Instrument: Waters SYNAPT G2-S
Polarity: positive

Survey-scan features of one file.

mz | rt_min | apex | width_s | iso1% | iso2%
764.5224 | 4.49 | 6.1e2 | 28 | - | -
237.9378 | 4.49 | 6.0e2 | 141 | - | -
235.0942 | 4.49 | 4.3e2 | 28 | - | -
257.1357 | 4.55 | 1.7e3 | 23 | - | -
179.9910 | 4.55 | 4.4e2 | 164 | - | -
179.1076 | 4.55 | 4.1e2 | 36 | - | -
258.8867 | 4.55 | 3.9e2 | 76 | - | -
263.9051 | 4.55 | 3.2e2 | 68 | - | -
331.8831 | 4.55 | 3.0e2 | 51 | - | -
106.9920 | 4.55 | 2.3e2 | 45 | - | -
156.9650 | 4.55 | 2.0e2 | 20 | - | -
212.8807 | 4.55 | 2.0e2 | 35 | - | -
197.9151 | 4.62 | 8.2e2 | 28 | - | -
536.2661 | 4.62 | 5.6e2 | 28 | - | -
185.9277 | 4.62 | 3.6e2 | 157 | - | -
307.1512 | 4.62 | 2.7e2 | 28 | - | -
125.9866 | 4.68 | 9.1e2 | 214 | - | -
552.2294 | 4.68 | 4.3e2 | 16 | - | -
196.8873 | 4.68 | 3.9e2 | 164 | - | -
221.1630 | 4.68 | 3.4e2 | 84 | - | -
255.8793 | 4.68 | 2.7e2 | 56 | - | -
158.0969 | 4.68 | 2.5e2 | 43 | - | -
786.5041 | 4.68 | 2.3e2 | 40 | - | -
414.1998 | 4.76 | 2.5e3 | 25 | - | -
514.2817 | 4.76 | 1.6e3 | 20 | 36 | 15
138.9898 | 4.76 | 8.2e2 | 164 | - | -
223.9069 | 4.76 | 7.4e2 | 278 | - | -
270.9126 | 4.76 | 5.7e2 | 43 | - | -
543.2922 | 4.76 | 5.7e2 | 36 | - | -
262.8557 | 4.76 | 4.1e2 | 164 | - | -
261.1318 | 4.76 | 3.6e2 | 23 | - | -
217.8620 | 4.76 | 3.1e2 | 36 | - | -
135.0448 | 4.76 | 2.1e2 | 76 | - | -
221.0752 | 4.76 | 1.8e2 | 36 | - | -
142.9665 | 4.82 | 1.3e3 | 255 | - | -
270.9079 | 4.82 | 8.7e2 | 105 | - | -
119.9570 | 4.82 | 2.1e2 | 28 | - | -
280.0954 | 4.82 | 2.0e2 | 40 | - | -
236.9385 | 4.88 | 2.7e3 | 141 | - | -
117.9350 | 4.88 | 1.6e3 | 252 | - | -
184.8853 | 4.88 | 1.3e3 | 183 | - | -
193.1301 | 4.88 | 4.9e2 | 45 | - | -
807.5698 | 4.88 | 3.3e2 | 93 | - | -
367.8272 | 4.88 | 3.1e2 | 100 | - | -
545.2869 | 4.88 | 3.1e2 | 43 | - | -
273.8909 | 4.88 | 2.7e2 | 81 | - | -
154.9665 | 4.88 | 2.1e2 | 43 | - | -
207.9335 | 4.88 | 1.4e2 | 32 | - | -
177.1275 | 4.96 | 1.1e3 | 20 | - | -
138.9642 | 4.96 | 5.6e2 | 124 | - | -
247.8925 | 4.96 | 5.5e2 | 141 | - | -
215.1276 | 4.96 | 4.3e2 | 36 | - | -
218.8663 | 4.96 | 2.8e2 | 35 | - | -
145.1019 | 4.96 | 2.4e2 | 45 | - | -
221.1149 | 4.96 | 1.8e2 | 36 | - | -
309.9368 | 5.01 | 1.5e3 | 226 | - | -
114.9713 | 5.01 | 1.5e3 | 149 | - | -
462.2618 | 5.01 | 4.5e2 | 28 | - | -
159.1175 | 5.01 | 3.8e2 | 28 | - | -
140.9952 | 5.01 | 2.6e2 | 28 | - | -
203.0529 | 5.01 | 2.4e2 | 64 | - | -
121.9580 | 5.01 | 2.2e2 | 45 | - | -
167.9174 | 5.09 | 2.9e3 | 243 | - | -
158.9616 | 5.09 | 1.7e3 | 267 | - | -
209.9280 | 5.09 | 1.6e3 | 184 | 17 | -
111.9684 | 5.09 | 8.8e2 | 32 | - | -
213.9223 | 5.09 | 6.8e2 | 137 | - | -
242.8902 | 5.09 | 5.2e2 | 89 | - | -
251.8991 | 5.09 | 4.4e2 | 60 | - | -
206.9486 | 5.09 | 3.7e2 | 49 | - | -
110.9609 | 5.09 | 3.6e2 | 73 | - | -
234.8621 | 5.09 | 3.4e2 | 56 | - | -
156.9652 | 5.09 | 2.4e2 | 36 | - | -
205.0604 | 5.09 | 2.1e2 | 20 | - | -
132.9546 | 5.09 | 1.8e2 | 25 | - | -
570.2397 | 5.15 | 6.6e2 | 20 | - | -
585.1979 | 5.15 | 5.4e2 | 28 | - | -
586.2071 | 5.15 | 3.6e2 | 20 | - | -
169.9328 | 5.15 | 3.5e2 | 109 | - | -
149.9275 | 5.15 | 3.0e2 | 108 | - | -
804.5458 | 5.15 | 2.1e2 | 49 | - | -
169.9141 | 5.15 | 1.9e2 | 32 | - | -
161.0960 | 5.23 | 3.0e3 | 12 | - | -
126.9718 | 5.23 | 2.1e3 | 292 | - | -
286.9206 | 5.23 | 1.5e3 | 101 | - | -
214.9176 | 5.23 | 5.3e2 | 84 | - | -
140.9610 | 5.23 | 2.5e2 | 41 | - | -
142.9892 | 5.23 | 2.4e2 | 84 | - | -
303.8821 | 5.23 | 2.2e2 | 28 | - | -
436.2141 | 5.29 | 3.0e3 | 16 | - | -
218.9281 | 5.29 | 2.9e3 | 235 | - | -
203.0640 | 5.29 | 2.5e3 | 25 | - | -
133.0648 | 5.29 | 1.3e3 | 16 | - | -
102.0132 | 5.29 | 7.9e2 | 153 | - | -
135.9924 | 5.29 | 6.7e2 | 146 | - | -
310.9381 | 5.29 | 4.5e2 | 56 | - | -
171.1005 | 5.29 | 3.4e2 | 89 | - | -
110.9766 | 5.29 | 2.8e2 | 33 | - | -
128.0626 | 5.29 | 2.1e2 | 36 | - | -
245.8945 | 5.35 | 3.3e3 | 231 | - | -
269.9114 | 5.35 | 1.3e3 | 45 | - | -
529.3113 | 5.35 | 8.0e2 | 23 | - | -
307.8629 | 5.35 | 5.2e2 | 28 | - | -
215.8891 | 5.35 | 4.3e2 | 100 | - | -
247.8898 | 5.35 | 4.3e2 | 40 | - | -
483.2724 | 5.35 | 4.2e2 | 20 | - | -
217.8592 | 5.35 | 3.6e2 | 61 | - | -
213.1096 | 5.35 | 3.6e2 | 45 | - | -
237.9336 | 5.35 | 3.6e2 | 36 | - | -
385.8361 | 5.35 | 3.3e2 | 60 | - | -
243.8991 | 5.35 | 3.2e2 | 81 | - | -
375.8510 | 5.35 | 2.5e2 | 28 | - | -
293.1364 | 5.35 | 2.3e2 | 33 | - | -
192.9301 | 5.43 | 5.2e2 | 129 | - | -
250.9543 | 5.43 | 3.9e2 | 206 | - | -
168.9170 | 5.43 | 3.5e2 | 106 | - | -
101.9652 | 5.43 | 3.3e2 | 73 | - | -
308.8689 | 5.43 | 3.0e2 | 23 | - | -
233.0765 | 5.43 | 2.7e2 | 20 | - | -
144.9823 | 5.43 | 2.5e2 | 84 | - | -
116.9514 | 5.43 | 1.9e2 | 32 | - | -
219.8969 | 5.43 | 1.6e2 | 28 | - | -
145.9542 | 5.43 | 1.6e2 | 23 | - | -
266.9159 | 5.48 | 5.1e2 | 61 | - | -
241.8836 | 5.48 | 4.2e2 | 53 | - | -
251.1256 | 5.48 | 3.4e2 | 36 | - | -
243.8854 | 5.48 | 3.3e2 | 41 | - | -
263.8997 | 5.48 | 3.3e2 | 20 | - | -
210.9384 | 5.48 | 3.2e2 | 28 | - | -
273.8552 | 5.48 | 2.7e2 | 48 | - | -
144.9918 | 5.48 | 2.0e2 | 48 | - | -
210.9271 | 5.48 | 1.4e2 | 20 | - | -
114.9663 | 5.56 | 4.9e2 | 45 | - | -
287.9198 | 5.56 | 4.4e2 | 40 | - | -
165.9225 | 5.56 | 2.7e2 | 32 | - | -
296.9065 | 5.56 | 2.4e2 | 45 | - | -
755.6180 | 5.62 | 2.3e3 | 16 | - | -
517.3118 | 5.62 | 1.4e3 | 16 | - | -
755.8671 | 5.62 | 1.3e3 | 23 | - | -
756.1228 | 5.62 | 9.2e2 | 12 | - | -
227.8838 | 5.62 | 9.0e2 | 136 | - | -
159.9569 | 5.62 | 4.9e2 | 56 | - | -
222.9599 | 5.62 | 4.7e2 | 61 | - | -
765.5326 | 5.62 | 3.8e2 | 28 | - | -
192.9487 | 5.70 | 1.9e3 | 223 | - | -
156.0425 | 5.70 | 6.6e2 | 246 | - | -
209.9463 | 5.70 | 5.3e2 | 40 | - | -
135.9930 | 5.70 | 4.8e2 | 32 | - | -
140.9926 | 5.70 | 4.7e2 | 20 | - | -
195.1220 | 5.70 | 2.9e2 | 25 | - | -
331.8852 | 5.70 | 2.3e2 | 20 | - | -
585.2029 | 5.76 | 2.9e3 | 20 | - | -
567.1931 | 5.76 | 2.1e3 | 17 | - | -
556.2711 | 5.76 | 8.0e2 | 24 | - | -
150.9154 | 5.76 | 5.9e2 | 24 | - | -
480.2565 | 5.76 | 5.0e2 | 17 | - | -
549.1821 | 5.76 | 4.8e2 | 28 | - | -
100.9570 | 5.82 | 2.5e3 | 264 | - | -
588.2146 | 5.82 | 9.4e2 | 25 | - | -
429.2606 | 5.82 | 6.7e2 | 20 | - | -
331.2087 | 5.90 | 1.6e3 | 24 | - | -
179.9406 | 5.96 | 4.3e2 | 20 | - | -
133.0862 | 6.10 | 2.1e3 | 34 | - | -
532.2917 | 6.10 | 1.9e3 | 26 | - | -
405.2096 | 6.10 | 1.7e3 | 17 | - | -
215.1255 | 6.10 | 6.8e2 | 42 | - | -
180.1026 | 6.18 | 2.8e3 | 16 | - | -
513.2747 | 6.18 | 2.6e3 | 16 | - | -
503.2977 | 6.18 | 2.1e3 | 21 | - | -
527.2949 | 6.18 | 1.8e3 | 29 | - | -
812.5133 | 6.24 | 2.4e3 | 21 | - | -
781.5593 | 6.24 | 2.1e3 | 12 | - | -
552.2582 | 6.24 | 2.0e3 | 26 | - | -
367.0214 | 6.24 | 2.0e3 | 17 | - | -
353.0336 | 6.24 | 1.3e3 | 16 | - | -
828.4921 | 6.24 | 1.2e3 | 21 | - | -
530.2791 | 6.24 | 8.4e2 | 26 | - | -
529.3115 | 6.30 | 3.1e3 | 12 | - | -
778.5312 | 6.30 | 2.9e3 | 12 | - | -
787.5043 | 6.30 | 2.3e3 | 17 | - | -
185.1153 | 6.30 | 8.6e2 | 38 | - | -
788.5177 | 6.38 | 3.0e3 | 47 | 51 | -
599.5007 | 6.38 | 2.3e3 | 42 | - | -
703.5716 | 6.44 | 2.4e3 | 42 | - | -
744.5477 | 6.44 | 2.1e3 | 42 | - | -
597.4848 | 6.44 | 1.8e3 | 21 | - | -
519.2953 | 6.44 | 1.4e3 | 38 | - | -
787.4281 | 6.44 | 1.1e3 | 30 | - | -
189.1274 | 6.53 | 3.3e3 | 60 | - | -
177.1274 | 6.53 | 3.2e3 | 60 | - | -
316.1570 | 6.53 | 3.1e3 | 57 | - | -
213.1271 | 6.53 | 2.4e3 | 30 | - | -
184.0732 | 6.53 | 2.3e3 | 39 | - | -
380.1876 | 6.53 | 2.0e3 | 26 | - | -
783.9052 | 6.59 | 2.4e3 | 39 | - | -
770.5666 | 6.59 | 1.7e3 | 26 | - | -
794.5600 | 6.59 | 1.5e3 | 30 | - | -
500.2328 | 6.68 | 1.4e3 | 26 | - | -
518.2869 | 6.68 | 1.2e3 | 37 | - | -
171.1493 | 6.68 | 1.1e3 | 155 | - | -
180.0921 | 6.74 | 2.6e3 | 30 | - | -
202.0779 | 6.74 | 2.5e3 | 46 | - | -
277.5969 | 6.74 | 2.2e3 | 51 | - | -
203.0845 | 6.74 | 1.8e3 | 38 | - | -
505.3112 | 6.80 | 2.6e3 | 34 | - | -
139.9882 | 6.88 | 3.0e3 | 16 | - | -
625.5137 | 6.88 | 2.8e3 | 51 | - | -
651.5309 | 6.88 | 1.9e3 | 34 | - | -
500.2477 | 6.95 | 2.2e3 | 48 | - | -
384.2192 | 6.95 | 2.1e3 | 26 | - | -
571.2193 | 7.03 | 2.2e3 | 35 | - | -
811.8895 | 7.03 | 2.2e3 | 30 | 96 | -
281.1895 | 7.09 | 3.1e3 | 69 | - | -
380.1879 | 7.09 | 2.3e3 | 26 | - | -
262.1109 | 7.09 | 1.8e3 | 16 | - | -
462.8316 | 7.09 | 1.7e3 | 26 | - | -
777.4315 | 7.09 | 1.6e3 | 18 | - | -
257.1896 | 7.09 | 1.5e3 | 26 | - | -
480.3096 | 7.18 | 3.1e3 | 30 | - | -
328.1574 | 7.18 | 2.9e3 | 48 | - | -
340.1571 | 7.18 | 2.8e3 | 26 | - | -
342.1726 | 7.18 | 2.6e3 | 30 | - | -
464.3121 | 7.18 | 2.5e3 | 18 | - | -
144.0909 | 7.18 | 2.4e3 | 21 | - | -
406.2031 | 7.18 | 2.1e3 | 26 | - | -
283.2052 | 7.18 | 1.9e3 | 30 | - | -
169.0647 | 7.18 | 1.7e3 | 16 | - | -
274.1104 | 7.18 | 1.7e3 | 16 | - | -
192.0927 | 7.24 | 3.3e3 | 60 | - | -
191.0854 | 7.24 | 3.2e3 | 64 | - | -
463.3249 | 7.24 | 3.1e3 | 21 | - | -
279.2101 | 7.24 | 3.0e3 | 43 | - | -
221.1324 | 7.24 | 2.9e3 | 64 | - | -
309.2208 | 7.24 | 2.5e3 | 39 | - | -
177.0691 | 7.24 | 2.5e3 | 21 | - | -
208.1234 | 7.24 | 2.4e3 | 64 | - | -
269.1895 | 7.24 | 2.4e3 | 90 | - | -
248.0947 | 7.24 | 1.9e3 | 26 | - | -
205.1018 | 7.30 | 2.9e3 | 34 | - | -
267.1739 | 7.30 | 2.5e3 | 69 | - | -
802.4034 | 7.30 | 2.0e3 | 21 | - | -
201.1271 | 7.30 | 1.6e3 | 65 | - | -
501.2157 | 7.30 | 1.5e3 | 26 | - | -
279.1094 | 7.39 | 3.1e3 | 35 | - | -
260.5950 | 7.39 | 2.7e3 | 35 | - | -
258.5960 | 7.39 | 2.4e3 | 35 | - | -
518.1879 | 7.45 | 2.0e3 | 35 | - | -
118.0864 | 7.45 | 1.9e3 | 129 | - | -
391.2080 | 7.53 | 3.2e3 | 30 | - | -
459.3077 | 7.53 | 1.8e3 | 63 | - | -
231.1736 | 7.53 | 1.5e3 | 51 | - | -
331.1883 | 7.53 | 1.5e3 | 60 | - | -
231.1378 | 7.53 | 1.5e3 | 65 | - | -
149.1326 | 7.60 | 2.7e3 | 141 | - | -
277.1416 | 7.60 | 2.5e3 | 47 | - | -
109.1013 | 7.60 | 2.3e3 | 51 | - | -
219.1376 | 7.60 | 1.7e3 | 47 | - | -
163.1482 | 7.60 | 1.5e3 | 86 | - | -
379.2983 | 7.68 | 2.6e3 | 56 | - | -
433.3285 | 7.68 | 2.4e3 | 47 | - | -
491.3323 | 7.68 | 2.2e3 | 30 | - | -
527.2978 | 7.68 | 1.6e3 | 30 | - | -
289.2157 | 7.74 | 3.0e3 | 35 | - | -
423.3242 | 7.74 | 3.0e3 | 34 | - | -
475.3385 | 7.74 | 2.9e3 | 25 | - | -
409.2727 | 7.74 | 2.8e3 | 42 | - | -
762.5028 | 7.74 | 2.0e3 | 60 | - | -
359.1857 | 7.74 | 1.7e3 | 46 | - | -
425.3380 | 7.74 | 1.5e3 | 25 | - | -
513.3125 | 7.74 | 1.5e3 | 35 | - | -
522.3208 | 7.74 | 1.2e3 | 42 | - | -
137.9880 | 7.74 | 1.2e3 | 21 | - | -
788.5136 | 7.80 | 3.2e3 | 42 | - | -
595.2812 | 7.80 | 2.0e3 | 42 | - | -
373.1980 | 7.80 | 1.7e3 | 55 | - | -
343.1912 | 7.80 | 1.7e3 | 55 | - | -
507.2679 | 7.80 | 1.4e3 | 21 | - | -
492.2774 | 7.80 | 9.7e2 | 38 | - | -
519.2545 | 7.89 | 1.6e3 | 30 | - | -
345.2037 | 7.89 | 1.5e3 | 30 | - | -
459.3435 | 7.89 | 1.4e3 | 42 | - | -
349.1993 | 7.89 | 1.2e3 | 30 | - | -
439.2817 | 7.95 | 3.2e3 | 30 | - | -
141.9836 | 7.95 | 2.4e3 | 116 | - | -
357.2030 | 7.95 | 2.1e3 | 81 | - | -
645.2959 | 7.95 | 2.0e3 | 26 | - | -
347.1841 | 7.95 | 1.7e3 | 47 | - | -
592.2623 | 7.95 | 1.7e3 | 46 | 58 | -
293.2100 | 7.95 | 1.7e3 | 38 | - | -
403.2076 | 7.95 | 1.2e3 | 30 | - | -
625.4993 | 7.95 | 9.7e2 | 30 | - | -
229.1414 | 7.95 | 9.4e2 | 47 | - | -
383.2931 | 8.03 | 2.8e3 | 35 | - | -
269.6099 | 8.03 | 2.4e3 | 56 | - | -
365.2831 | 8.03 | 2.3e3 | 37 | - | -
514.2825 | 8.03 | 1.7e3 | 30 | - | -
585.3066 | 8.03 | 1.6e3 | 38 | - | -
251.6180 | 8.03 | 1.5e3 | 26 | - | -
509.2917 | 8.03 | 1.4e3 | 21 | - | -
347.2728 | 8.03 | 1.3e3 | 51 | - | -
464.2520 | 8.03 | 1.2e3 | 39 | - | -
177.1277 | 8.03 | 1.1e3 | 38 | - | -
333.2045 | 8.09 | 2.5e3 | 81 | - | -
315.1936 | 8.09 | 1.6e3 | 42 | - | -
208.0638 | 8.09 | 1.6e3 | 69 | - | -
165.0484 | 8.09 | 1.4e3 | 42 | - | -
568.2632 | 8.09 | 1.3e3 | 33 | - | -
533.3074 | 8.09 | 1.1e3 | 21 | - | -
489.2804 | 8.09 | 1.0e3 | 35 | - | -
115.9642 | 8.17 | 2.9e3 | 104 | - | -
140.0685 | 8.17 | 1.3e3 | 38 | - | -
281.1168 | 8.17 | 1.3e3 | 51 | - | -
603.2905 | 8.24 | 2.7e3 | 99 | - | -
261.1099 | 8.24 | 1.9e3 | 81 | - | -
505.3478 | 8.24 | 1.8e3 | 63 | - | -
257.1900 | 8.24 | 1.7e3 | 30 | - | -
813.5205 | 8.24 | 1.7e3 | 46 | - | -
714.5047 | 8.24 | 9.8e2 | 17 | - | -
267.2111 | 8.30 | 2.3e3 | 26 | - | -
581.3067 | 8.30 | 2.1e3 | 51 | - | -
561.3368 | 8.30 | 1.8e3 | 21 | - | -
397.2703 | 8.30 | 1.6e3 | 26 | - | -
382.2039 | 8.30 | 1.5e3 | 69 | - | -
361.2002 | 8.30 | 1.4e3 | 25 | - | -
659.2550 | 8.30 | 1.3e3 | 30 | - | -
493.3124 | 8.30 | 1.3e3 | 25 | - | -
560.2396 | 8.38 | 3.3e3 | 76 | 52 | -
493.2901 | 8.38 | 3.1e3 | 51 | - | -
535.3216 | 8.38 | 2.8e3 | 25 | - | -
279.0933 | 8.38 | 1.9e3 | 47 | - | -
259.1677 | 8.38 | 1.7e3 | 34 | - | -
538.2114 | 8.38 | 1.4e3 | 65 | - | -
597.3303 | 8.38 | 1.3e3 | 21 | - | -
171.1491 | 8.38 | 1.2e3 | 55 | - | -
399.3250 | 8.44 | 3.0e3 | 78 | - | -
572.2925 | 8.53 | 2.0e3 | 55 | - | -
487.2302 | 8.59 | 2.2e3 | 44 | - | -
354.1729 | 8.59 | 1.5e3 | 60 | - | -
481.2606 | 8.67 | 3.2e3 | 26 | - | -
381.3122 | 8.67 | 2.8e3 | 39 | - | -
260.6047 | 8.67 | 1.5e3 | 56 | - | -
645.2915 | 8.67 | 1.3e3 | 39 | - | -
463.2490 | 8.74 | 2.6e3 | 64 | - | -
279.2315 | 8.74 | 2.3e3 | 35 | - | -
319.2249 | 8.74 | 2.0e3 | 35 | - | -
724.4032 | 8.80 | 2.5e3 | 21 | - | -
778.5351 | 8.80 | 1.7e3 | 81 | - | -
748.4333 | 8.88 | 3.0e3 | 30 | - | -
417.3346 | 8.88 | 3.0e3 | 69 | - | -
124.9645 | 8.88 | 2.4e3 | 60 | - | -
531.2579 | 8.88 | 2.3e3 | 48 | - | -
126.9600 | 8.88 | 1.1e3 | 69 | - | -
610.3327 | 9.03 | 3.0e3 | 26 | - | -
335.1254 | 9.03 | 2.7e3 | 18 | - | -
764.4335 | 9.03 | 2.4e3 | 39 | - | -
624.3508 | 9.03 | 2.0e3 | 65 | - | -
706.3911 | 9.03 | 1.5e3 | 26 | - | -
817.7052 | 9.09 | 2.0e3 | 56 | - | -
746.4226 | 9.09 | 1.8e3 | 34 | - | -
789.5121 | 9.09 | 1.5e3 | 48 | - | -
778.5297 | 9.18 | 2.7e3 | 34 | - | -
808.4867 | 9.18 | 2.4e3 | 30 | - | -
816.5519 | 9.18 | 2.2e3 | 60 | - | -
646.3689 | 9.24 | 3.3e3 | 18 | - | -
789.6080 | 9.24 | 2.9e3 | 48 | - | -
279.0928 | 9.24 | 1.3e3 | 30 | - | -
823.5277 | 9.30 | 3.2e3 | 21 | - | -
761.4461 | 9.30 | 2.9e3 | 39 | - | -
828.4919 | 9.30 | 2.2e3 | 46 | - | -
786.4484 | 9.30 | 1.7e3 | 35 | - | -
229.1409 | 9.30 | 1.1e3 | 21 | - | -
824.6138 | 9.39 | 2.1e3 | 51 | - | -
748.4421 | 9.39 | 2.0e3 | 26 | - | -
784.4726 | 9.39 | 1.8e3 | 30 | - | -
726.4291 | 9.39 | 1.6e3 | 35 | - | -
830.5057 | 9.39 | 1.5e3 | 37 | - | -
844.5264 | 9.45 | 3.3e3 | 39 | 46 | -
599.5007 | 9.45 | 3.1e3 | 39 | - | -
784.4818 | 9.45 | 2.8e3 | 34 | - | -
731.6043 | 9.45 | 1.8e3 | 34 | - | -
601.5152 | 9.53 | 2.9e3 | 69 | - | -
778.5356 | 9.53 | 2.6e3 | 26 | - | -
665.5128 | 9.53 | 2.1e3 | 21 | - | -
758.4541 | 9.53 | 2.1e3 | 30 | - | -
618.3736 | 9.53 | 2.0e3 | 30 | - | -
785.5316 | 9.53 | 2.0e3 | 21 | - | -
161.1327 | 9.60 | 2.8e3 | 35 | - | -
800.5789 | 9.60 | 2.7e3 | 17 | - | -
175.1481 | 9.60 | 2.6e3 | 34 | - | -
760.0475 | 9.60 | 2.2e3 | 33 | - | -
135.1168 | 9.60 | 2.0e3 | 43 | - | -
760.3323 | 9.60 | 1.7e3 | 21 | - | -
759.1193 | 9.60 | 1.6e3 | 38 | 138 | -
759.8768 | 9.68 | 3.2e3 | 29 | 115 | -
758.9059 | 9.68 | 3.1e3 | 17 | - | -
760.4426 | 9.68 | 3.1e3 | 21 | - | -
760.0079 | 9.68 | 2.8e3 | 29 | - | -
759.7845 | 9.68 | 2.6e3 | 24 | 70 | -
759.8218 | 9.68 | 2.4e3 | 29 | 109 | -
760.0260 | 9.68 | 2.3e3 | 38 | 127 | -
